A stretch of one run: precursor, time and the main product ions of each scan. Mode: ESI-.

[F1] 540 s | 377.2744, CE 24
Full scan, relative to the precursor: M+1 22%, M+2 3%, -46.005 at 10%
MZ;int
56.903;810
62.007;723
147.939;823
248.951;999
290.953;874
328.932;903

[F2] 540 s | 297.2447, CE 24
MZ;int
55.926;151
85.104;183
88.096;184
101.953;176
259.913;200
297.245;999

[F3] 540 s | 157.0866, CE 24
MZ;int
57.974;70
59.012;68
89.023;44
98.938;55
99.924;46
100.932;288
113.096;51
113.925;212
115.920;999
116.928;40
157.087;168

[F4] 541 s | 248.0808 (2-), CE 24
MZ;int
61.987;212
89.729;113
156.792;156
179.360;115
198.104;120
198.801;120
198.961;156
248.080;999
284.107;124
374.227;124

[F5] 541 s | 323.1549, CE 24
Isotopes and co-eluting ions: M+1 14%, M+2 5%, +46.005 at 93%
MZ;int
83.026;220
191.056;254
303.189;259
323.152;999

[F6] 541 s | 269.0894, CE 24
MZ;int
59.013;999
157.932;147
169.982;145
193.171;161
267.233;478

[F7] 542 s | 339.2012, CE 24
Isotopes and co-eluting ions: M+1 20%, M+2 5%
MZ;int
61.987;12
92.073;12
183.012;13
280.718;13
339.201;999

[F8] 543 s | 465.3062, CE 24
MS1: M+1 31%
MZ;int
59.012;333
61.987;411
69.057;85
89.883;107
93.100;101
188.937;124
200.089;107
200.945;97
258.879;98
302.723;111
307.132;93
465.305;999

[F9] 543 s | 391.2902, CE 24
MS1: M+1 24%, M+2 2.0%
MZ;int
59.013;999

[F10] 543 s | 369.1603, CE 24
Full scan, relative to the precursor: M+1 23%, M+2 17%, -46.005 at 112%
MZ;int
92.075;999
115.018;734
210.765;868
235.955;803
294.176;740

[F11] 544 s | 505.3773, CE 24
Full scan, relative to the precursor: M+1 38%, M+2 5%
MZ;int
57.949;74
59.013;999
61.987;142
87.000;85
107.116;90
208.977;136
303.726;116
432.257;109
433.008;104

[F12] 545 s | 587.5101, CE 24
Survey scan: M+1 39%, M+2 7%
MZ;int
61.987;433
83.033;63
248.964;76
255.234;999
256.237;236
399.973;81

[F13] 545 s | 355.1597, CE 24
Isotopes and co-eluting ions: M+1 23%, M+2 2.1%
MZ;int
59.012;51
93.962;66
99.925;205
114.909;62
116.927;463
198.088;56
244.954;57
255.235;71
355.159;999

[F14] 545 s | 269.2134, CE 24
MZ;int
51.014;92
59.013;639
81.069;119
115.985;103
130.976;131
237.871;173
267.233;295
269.214;999

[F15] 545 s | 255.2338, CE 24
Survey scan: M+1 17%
MZ;int
255.177;6
255.189;6
255.233;999
255.289;7

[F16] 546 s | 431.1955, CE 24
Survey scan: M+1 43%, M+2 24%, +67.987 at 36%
MZ;int
58.023;210
59.012;441
80.998;244
92.076;348
119.045;244
255.233;999
306.229;316
431.195;884

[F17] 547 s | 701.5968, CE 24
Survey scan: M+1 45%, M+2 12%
MZ;int
61.987;125
92.074;95
255.233;999
256.236;144
660.671;72

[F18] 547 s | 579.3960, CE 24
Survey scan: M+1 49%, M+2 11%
MZ;int
61.987;358
92.073;166
92.078;92
141.825;80
146.966;92
244.160;95
255.233;999
575.869;108

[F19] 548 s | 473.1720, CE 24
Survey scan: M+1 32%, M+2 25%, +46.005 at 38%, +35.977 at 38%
MZ;int
61.987;883
63.075;306
92.074;470
109.121;356
140.016;377
162.841;409
214.170;333
245.208;397
341.075;999

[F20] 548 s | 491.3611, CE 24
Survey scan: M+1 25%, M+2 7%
MZ;int
61.987;527
62.069;451
81.937;384
92.075;999
94.952;492
182.086;452
370.343;455
394.978;513

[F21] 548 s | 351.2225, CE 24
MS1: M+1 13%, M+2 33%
MZ;int
54.752;77
95.375;96
116.927;142
117.695;97
126.373;88
165.135;108
255.234;999

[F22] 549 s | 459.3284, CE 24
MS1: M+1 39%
MZ;int
83.023;273
100.875;254
116.971;237
390.765;272
459.328;999

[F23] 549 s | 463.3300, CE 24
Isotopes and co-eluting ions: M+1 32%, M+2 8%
MZ;int
55.065;102
59.013;999
60.061;104
61.987;512
84.089;128
92.074;157
242.078;139
260.801;155
407.171;145

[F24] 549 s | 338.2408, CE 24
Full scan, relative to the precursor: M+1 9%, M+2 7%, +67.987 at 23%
MZ;int
59.012;218
65.097;41
136.978;50
163.112;50
255.233;999
256.237;220

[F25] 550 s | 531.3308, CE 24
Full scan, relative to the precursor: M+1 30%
MZ;int
61.987;999
92.074;224
96.045;152
118.874;170
134.081;168
162.953;152
177.186;179
178.823;188

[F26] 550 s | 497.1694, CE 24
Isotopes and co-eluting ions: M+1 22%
MZ;int
144.028;551
238.923;695
497.168;999

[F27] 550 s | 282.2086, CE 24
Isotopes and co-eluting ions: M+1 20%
MZ;int
56.904;238
82.064;286
94.956;293
97.016;427
191.056;332
282.208;999

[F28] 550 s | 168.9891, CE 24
MZ;int
57.033;168
59.012;184
61.987;746
83.024;999
125.096;224
134.864;249
159.013;180
168.989;536

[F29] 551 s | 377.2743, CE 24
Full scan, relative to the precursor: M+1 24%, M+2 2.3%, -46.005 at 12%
MZ;int
82.063;881
121.036;961
132.029;921
175.036;948
246.051;890
276.795;999
300.928;985
339.364;899

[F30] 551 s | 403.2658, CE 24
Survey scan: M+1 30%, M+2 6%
MZ;int
61.987;115
92.072;115
190.196;125
270.034;167
403.266;999

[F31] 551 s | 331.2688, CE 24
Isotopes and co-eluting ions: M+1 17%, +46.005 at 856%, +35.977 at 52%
MZ;int
59.012;124
62.957;141
72.945;140
73.019;153
158.834;177
160.136;176
162.054;188
245.849;185
331.268;999

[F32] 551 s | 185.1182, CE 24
MZ;int
59.013;206
61.987;147
63.887;154
67.060;152
100.932;356
115.920;604
116.928;216
135.959;210
139.029;190
152.981;172
183.139;266
185.118;999

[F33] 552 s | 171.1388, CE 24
MZ;int
51.944;92
59.012;88
60.981;95
61.987;168
63.988;80
89.023;167
92.076;97
125.095;122
125.891;354
127.112;334
154.946;149
163.202;93
171.139;999

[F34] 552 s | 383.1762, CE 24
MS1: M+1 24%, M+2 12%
MZ;int
59.012;999
149.987;131
297.155;217
323.154;376

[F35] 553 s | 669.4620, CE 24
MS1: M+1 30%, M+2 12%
MZ;int
90.111;625
125.097;999
142.986;547
187.097;790
261.135;851

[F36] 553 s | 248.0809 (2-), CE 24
MZ;int
61.987;274
81.626;174
92.075;199
126.211;115
126.866;141
209.420;125
217.670;138
248.080;999
338.992;128

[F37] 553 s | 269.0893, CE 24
MZ;int
59.013;999
92.075;128
101.856;131
179.138;133
267.234;501

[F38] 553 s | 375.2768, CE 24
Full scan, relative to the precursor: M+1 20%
MZ;int
92.923;806
195.231;822
234.947;970
259.934;999
367.980;842

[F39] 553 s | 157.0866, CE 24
MZ;int
57.974;48
59.012;53
89.023;37
98.938;47
99.924;34
100.933;262
113.096;30
113.925;255
115.920;999
116.928;49
157.086;144

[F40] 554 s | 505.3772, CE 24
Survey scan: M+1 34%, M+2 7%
MZ;int
59.013;999
61.987;84
65.886;73
140.863;82
259.801;112

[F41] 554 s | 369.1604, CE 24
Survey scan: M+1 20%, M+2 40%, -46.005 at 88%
MZ;int
61.987;396
92.073;999
92.078;416
169.082;420
321.957;425

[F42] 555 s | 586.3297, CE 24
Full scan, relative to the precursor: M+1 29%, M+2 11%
MZ;int
61.987;999
154.101;167
255.233;839
326.093;182
362.705;179
364.367;171
512.180;191

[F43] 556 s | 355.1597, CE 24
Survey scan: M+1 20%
MZ;int
64.935;180
74.907;149
92.072;197
116.927;410
133.021;180
141.836;179
151.885;158
152.973;162
355.158;999

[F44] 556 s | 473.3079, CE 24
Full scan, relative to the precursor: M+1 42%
MZ;int
61.987;610
69.892;208
116.043;183
176.985;221
229.244;208
236.170;239
237.914;255
276.020;247
341.076;321
473.312;999

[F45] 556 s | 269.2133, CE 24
MZ;int
59.013;656
92.049;94
100.962;88
122.074;101
158.811;114
245.077;91
267.233;369
269.213;999

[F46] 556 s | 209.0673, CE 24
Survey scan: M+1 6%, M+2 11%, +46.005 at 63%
MZ;int
52.034;215
61.987;255
76.969;379
92.072;226
92.077;365
101.965;246
119.961;389
127.063;212
176.857;229
177.861;330
191.057;272
205.119;203
207.012;343
209.066;999

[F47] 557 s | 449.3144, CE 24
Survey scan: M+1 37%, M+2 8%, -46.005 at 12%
MZ;int
50.870;674
77.505;704
92.074;999
105.244;995
116.664;926
197.843;977
227.647;919
329.421;888

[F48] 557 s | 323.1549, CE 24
MZ;int
50.007;182
142.986;232
157.206;243
191.056;445
255.234;511
323.156;999

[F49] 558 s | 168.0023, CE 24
MZ;int
61.987;831
68.995;182
82.107;136
83.024;999
125.096;239
125.162;171

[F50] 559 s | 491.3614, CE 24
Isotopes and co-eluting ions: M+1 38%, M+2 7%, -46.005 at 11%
MZ;int
51.433;748
60.164;758
67.722;748
131.714;905
253.088;848
471.025;999

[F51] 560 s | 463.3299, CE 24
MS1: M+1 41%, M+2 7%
MZ;int
59.012;999
59.908;125
61.987;445
80.018;144
147.896;170
179.036;182
252.111;201
305.232;151
374.114;160

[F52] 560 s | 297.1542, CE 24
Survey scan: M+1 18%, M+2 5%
MZ;int
204.888;23
255.062;25
297.154;999

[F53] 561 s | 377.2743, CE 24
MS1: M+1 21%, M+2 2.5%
MZ;int
52.218;851
53.954;790
60.563;702
69.605;776
84.589;803
196.854;938
328.096;999

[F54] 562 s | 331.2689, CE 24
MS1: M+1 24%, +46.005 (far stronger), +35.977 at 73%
MZ;int
53.486;138
53.817;147
55.444;184
63.162;155
89.487;182
92.075;242
108.411;185
158.416;193
331.269;999

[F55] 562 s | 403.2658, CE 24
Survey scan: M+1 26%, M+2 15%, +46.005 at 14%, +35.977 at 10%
MZ;int
61.987;186
68.976;134
118.128;198
137.173;150
205.788;170
265.331;173
367.725;202
403.265;999

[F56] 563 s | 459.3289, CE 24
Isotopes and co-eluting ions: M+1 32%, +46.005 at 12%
MZ;int
67.100;239
67.959;251
92.072;311
121.848;256
329.953;273
365.052;265
459.327;999

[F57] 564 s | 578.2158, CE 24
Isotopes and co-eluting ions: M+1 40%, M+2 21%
MZ;int
61.987;999
78.938;129
145.121;177
203.849;176
213.763;156
217.035;158
529.692;188

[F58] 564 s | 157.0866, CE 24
MZ;int
57.974;50
59.012;50
89.023;38
98.938;63
99.925;43
100.932;289
113.096;35
113.925;206
115.920;999
116.927;43
157.087;124

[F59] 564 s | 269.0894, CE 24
MZ;int
53.071;171
59.013;999
90.097;158
234.989;169
256.265;178
267.234;486

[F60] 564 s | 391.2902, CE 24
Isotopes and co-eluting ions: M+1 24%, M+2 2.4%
MZ;int
59.013;999

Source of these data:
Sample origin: Homo sapiens
MS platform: Thermo Q Exactive Orbitrap
Genotype: IFITM3 overexpression
Strain: K562
Material: cultured cells
Sample: group: K562 Oe-IFITM3; chromatography: Reversed phase; ACQUITY UPLC HSS T3 (150 x 2.1mm,1.8um)
Study: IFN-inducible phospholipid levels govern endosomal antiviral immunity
